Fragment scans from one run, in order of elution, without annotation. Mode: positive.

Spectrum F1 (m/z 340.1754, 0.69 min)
254.0712:34
256.1143:100
272.0797:33
281.1461:84
295.1604:40
303.1899:32
325.1745:98

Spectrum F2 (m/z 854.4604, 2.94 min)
371.1846:6
397.2005:7
399.2404:5
415.2099:18
416.2101:6
433.1716:4
478.2065:100
479.2067:24

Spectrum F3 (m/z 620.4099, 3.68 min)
116.1079:11
226.1467:10
244.1548:37
245.1589:8
359.2525:100
360.2567:22
361.2595:6
602.3965:8
603.4047:4
620.4126:24

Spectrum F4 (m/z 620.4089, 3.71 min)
116.1068:10
226.1422:6
244.1560:21
341.2414:5
359.2525:100
360.2568:20
361.2556:6
487.2999:9
602.3942:12
620.4093:25

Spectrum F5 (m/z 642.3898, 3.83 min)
284.1475:18
323.1926:11
337.2082:10
359.2539:100
360.2558:23
361.2582:6
363.2225:5
381.2343:46
382.2410:10
642.3880:63

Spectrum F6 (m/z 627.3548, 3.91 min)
627.3538:100

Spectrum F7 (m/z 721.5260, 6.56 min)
98.0950:3
154.1610:15
532.4040:3
685.5493:100
686.5541:47
687.5543:14
688.5511:2

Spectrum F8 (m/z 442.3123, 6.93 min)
113.9632:3
153.1288:4
323.2563:12
324.2594:6
325.2705:6
326.2827:4
442.3127:100

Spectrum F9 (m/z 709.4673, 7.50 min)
399.1810:3
709.4694:100

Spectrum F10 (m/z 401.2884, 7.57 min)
151.0962:1
281.2465:2
282.2479:1
296.2952:63
297.2983:15
298.3008:3
401.2873:100

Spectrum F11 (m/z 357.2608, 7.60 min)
282.2772:12
283.2872:3
357.2609:100

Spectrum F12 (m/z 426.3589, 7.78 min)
307.2632:37
308.2689:8
322.3105:100
323.3138:35
426.3527:4

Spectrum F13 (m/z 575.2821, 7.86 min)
177.1147:5
235.0951:6
239.0820:5
321.1705:5
322.1677:4
455.3363:5
495.3243:7
575.2821:100

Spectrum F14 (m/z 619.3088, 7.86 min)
149.0225:1
499.3595:5
500.3675:2
619.3085:100

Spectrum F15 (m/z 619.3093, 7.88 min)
239.0871:2
287.1528:1
499.3595:8
500.3657:2
501.3602:1
539.3509:2
540.3569:1
619.3100:100

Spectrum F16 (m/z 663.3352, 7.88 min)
239.0862:1
543.3829:5
544.3973:2
561.3964:1
563.4014:1
663.3363:100

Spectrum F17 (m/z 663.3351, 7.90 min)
239.0830:1
543.3886:5
544.3881:2
562.4001:1
563.4013:2
663.3350:100

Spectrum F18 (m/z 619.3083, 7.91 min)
149.0220:4
499.3537:10
500.3665:4
539.3381:3
619.3087:100

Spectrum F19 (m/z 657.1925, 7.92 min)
149.0237:11
150.0312:5
233.0711:6
469.1796:6
561.3964:100
562.3986:41
577.3677:16
578.3732:7
657.1899:54

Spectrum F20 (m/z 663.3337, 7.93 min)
543.3837:4
544.3862:2
561.3945:1
562.3964:3
563.4003:2
583.3834:1
663.3347:100

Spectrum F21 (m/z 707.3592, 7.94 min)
587.4051:2
605.4194:3
606.4287:3
607.4290:4
707.3607:100

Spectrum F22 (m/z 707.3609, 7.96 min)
587.4174:3
605.4178:2
606.4235:2
607.4194:3
707.3620:100

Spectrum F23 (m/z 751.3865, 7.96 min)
650.4489:6
651.4545:6
652.4512:2
751.3867:100

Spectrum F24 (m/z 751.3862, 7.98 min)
631.4438:3
650.4503:3
651.4581:6
751.3872:100

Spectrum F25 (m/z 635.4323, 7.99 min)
149.0247:21
199.0746:8
235.0965:16
236.0980:5
383.1124:7
401.1260:9
635.4337:100

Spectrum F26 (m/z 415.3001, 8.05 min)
142.9375:4
295.2619:13
296.2693:6
413.1872:8
415.3015:100

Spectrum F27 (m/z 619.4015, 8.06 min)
619.3112:5
619.4009:100

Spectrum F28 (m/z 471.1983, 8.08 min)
471.1985:100
471.3272:25

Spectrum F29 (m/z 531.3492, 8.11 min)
491.1671:11
492.1771:4
509.1766:3
531.3491:100

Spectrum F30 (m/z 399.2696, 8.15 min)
269.2448:5
283.2629:100
284.2643:3
399.2711:24

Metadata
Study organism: Homo sapiens
Acquired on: maXis
Health: no asthma
Material: child mattress dust
Dataset: Mattress Dust
Keywords: asthma
